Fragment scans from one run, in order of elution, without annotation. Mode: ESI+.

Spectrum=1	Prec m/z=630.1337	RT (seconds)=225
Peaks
303.0493 (42);
324.0238 (13);
325.0318 (15);
331.0995 (100);
334.0674 (11);
377.0167 (14);
395.0285 (15);
430.3309 (11);
487.0844 (13);
610.3986 (17)

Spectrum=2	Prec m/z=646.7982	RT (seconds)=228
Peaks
135.0810 (32);
149.0961 (22);
457.2065 (100);
457.7078 (45);
512.2438 (26);
526.7574 (37);
527.2563 (26);
542.2531 (19);
556.7663 (23);
557.2700 (19)

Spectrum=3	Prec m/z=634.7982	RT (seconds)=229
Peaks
457.2060 (43);
457.7086 (22);
535.7617 (100);
536.2620 (71);
536.7642 (22);
592.3847 (14);
616.7880 (20);
617.2875 (17);
625.7928 (25);
626.2942 (22)

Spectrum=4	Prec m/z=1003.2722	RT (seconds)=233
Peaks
163.0388 (100);
164.0411 (9);
325.0907 (11);
491.1952 (12);
522.2263 (21);
523.2252 (7);
647.2709 (24);
679.2954 (25);
680.2946 (13);
684.2640 (8)

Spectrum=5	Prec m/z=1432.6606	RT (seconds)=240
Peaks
1048.5321 (6);
1210.5880 (14);
1211.5643 (6);
1270.6016 (100);
1271.6080 (49);
1272.6196 (22);
1300.6171 (6);
1372.6366 (11);
1373.6572 (7);
1432.6621 (79)

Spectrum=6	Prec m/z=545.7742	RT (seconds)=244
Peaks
161.1322 (17);
255.2115 (12);
414.3373 (13);
457.2065 (100);
457.7087 (63);
458.2115 (18);
527.7634 (62);
528.2656 (46);
528.7635 (15);
536.7703 (8)

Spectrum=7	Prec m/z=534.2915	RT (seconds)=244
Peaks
161.1329 (15);
255.2119 (13);
273.2216 (8);
414.3372 (22);
432.3477 (12);
457.2070 (100);
457.7096 (31);
527.7651 (69);
528.2654 (24);
528.7650 (10)

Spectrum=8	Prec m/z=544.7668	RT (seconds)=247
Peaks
161.1337 (12);
430.3323 (11);
448.3438 (8);
457.2076 (58);
457.7087 (31);
458.2112 (9);
527.7647 (10);
535.7604 (100);
536.2625 (66);
536.7634 (19)

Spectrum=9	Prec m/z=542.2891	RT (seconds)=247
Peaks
161.1321 (9);
255.2126 (9);
430.3350 (8);
448.3432 (7);
457.2054 (57);
457.7059 (20);
527.7633 (8);
535.7612 (100);
536.2630 (35);
536.7651 (14)

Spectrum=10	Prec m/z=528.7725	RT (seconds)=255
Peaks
97.0299 (7);
145.0999 (6);
161.1338 (10);
340.2480 (15);
416.3555 (12);
457.2021 (15);
457.7028 (6);
519.7617 (9);
520.2672 (10);
528.7717 (100)

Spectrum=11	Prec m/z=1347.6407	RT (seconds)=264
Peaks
163.0618 (7);
273.2217 (10);
295.1039 (7);
399.3268 (7);
415.3211 (100);
416.3247 (35);
417.3362 (37);
418.3389 (9);
577.3749 (13);
579.3900 (8)

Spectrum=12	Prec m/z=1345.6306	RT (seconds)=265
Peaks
163.0596 (7);
273.2216 (7);
295.1017 (8);
401.3413 (13);
415.3218 (100);
416.3283 (23);
417.3326 (15);
419.3529 (6);
577.3718 (13);
578.3749 (5)

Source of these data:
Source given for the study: food metagenome
Acquired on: maXis
Extract: ethanol
Material: tomato
Method: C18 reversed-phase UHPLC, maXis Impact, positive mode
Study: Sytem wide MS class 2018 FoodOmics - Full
